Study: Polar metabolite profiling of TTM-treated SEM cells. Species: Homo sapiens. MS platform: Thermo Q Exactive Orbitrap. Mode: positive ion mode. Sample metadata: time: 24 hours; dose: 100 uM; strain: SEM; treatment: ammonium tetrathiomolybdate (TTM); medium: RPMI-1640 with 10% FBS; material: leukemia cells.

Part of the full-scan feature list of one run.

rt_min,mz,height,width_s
0.98,237.197,3.0e6,95
1.32,887.566,9.5e5,15
1.34,790.563,3.9e6,14
1.34,627.536,2.3e6,9
1.34,836.547,1.7e6,14
1.34,838.562,1.7e6,13
1.34,596.574,1.3e6,12
1.34,603.536,1.0e6,10
1.34,629.552,1.0e6,14
1.34,943.422,9.3e5,8
1.34,814.563,8.9e5,12
1.36,538.521,5.9e6,15
1.36,904.593,4.5e6,14
1.36,906.607,2.4e6,13
1.36,520.511,2.4e6,15
1.36,788.546,1.2e6,13
1.36,721.509,1.2e6,13
1.36,902.397,1.1e6,9
1.36,767.543,1.1e6,24
1.36,880.593,1.0e6,14
1.36,902.578,1.0e6,13
1.36,762.531,1.0e6,10
1.36,536.506,9.8e5,12
1.36,812.548,9.5e5,13
1.38,834.603,8.3e6,17
1.38,832.587,8.1e6,16
1.38,87.398,1.3e6,7
1.38,700.574,1.1e6,17
1.38,674.288,9.5e5,12
1.40,804.553,9.1e5,15
1.42,796.586,1.1e6,17
1.42,856.586,1.1e6,15
1.44,744.556,4.6e6,31
1.44,818.607,1.2e6,18
1.46,786.602,8.3e7,23
1.46,788.617,4.5e7,30
1.46,758.571,3.6e7,20
1.46,732.556,3.5e7,22
1.46,808.587,2.0e7,17
1.46,810.602,2.0e7,21
1.46,784.587,1.7e7,18
1.46,782.571,1.3e7,17
1.46,812.617,1.1e7,23
1.46,746.608,1.0e7,30
1.46,806.572,8.2e6,17
1.46,718.576,8.0e6,26
1.46,746.571,7.2e6,31
1.46,814.633,6.2e6,30
1.46,421.318,5.8e6,16
1.46,744.592,5.7e6,23
1.46,752.560,5.7e6,32
1.46,796.622,5.6e6,22
1.46,768.591,5.0e6,21
1.46,836.617,5.0e6,17
1.46,730.540,4.9e6,17
1.46,768.555,4.9e6,30
1.46,772.623,4.6e6,29
1.46,774.601,4.4e6,28
1.46,750.544,3.4e6,23
1.46,724.529,3.4e6,24
1.46,780.556,3.3e6,17
1.46,706.540,3.3e6,23
1.46,766.576,3.2e6,18
1.46,87.400,3.0e6,21
1.46,766.539,2.9e6,20
1.46,792.591,2.9e6,17
1.46,756.555,2.5e6,20
1.46,770.569,2.2e6,31
1.46,84.508,2.1e6,29
1.46,838.633,2.0e6,23
1.46,862.628,1.9e6,28
1.46,399.251,1.8e6,20
1.46,87.398,1.8e6,28
1.46,844.654,1.7e6,21
1.46,778.575,1.6e6,23
1.46,449.351,1.6e6,17
1.46,800.618,1.6e6,30
1.46,820.622,1.6e6,21
1.46,704.526,1.5e6,17
1.46,818.641,1.4e6,31
1.46,87.511,1.4e6,22
1.46,722.513,1.3e6,18
1.46,457.305,1.3e6,21
1.46,748.528,1.3e6,20
1.46,794.570,1.2e6,17
1.46,84.285,1.2e6,17
1.46,726.544,1.2e6,31
1.46,731.608,1.2e6,35
1.46,184.074,1.2e6,29
1.46,730.576,9.9e5,61
1.46,830.572,9.7e5,12
1.46,742.540,9.3e5,20
1.46,84.619,9.1e5,29
1.46,716.525,9.0e5,16
1.48,760.586,9.7e7,26
1.48,703.576,2.0e7,30
1.48,794.607,5.6e6,20
1.48,772.586,4.5e6,23
1.48,774.638,3.8e6,31
1.48,394.291,3.7e6,17
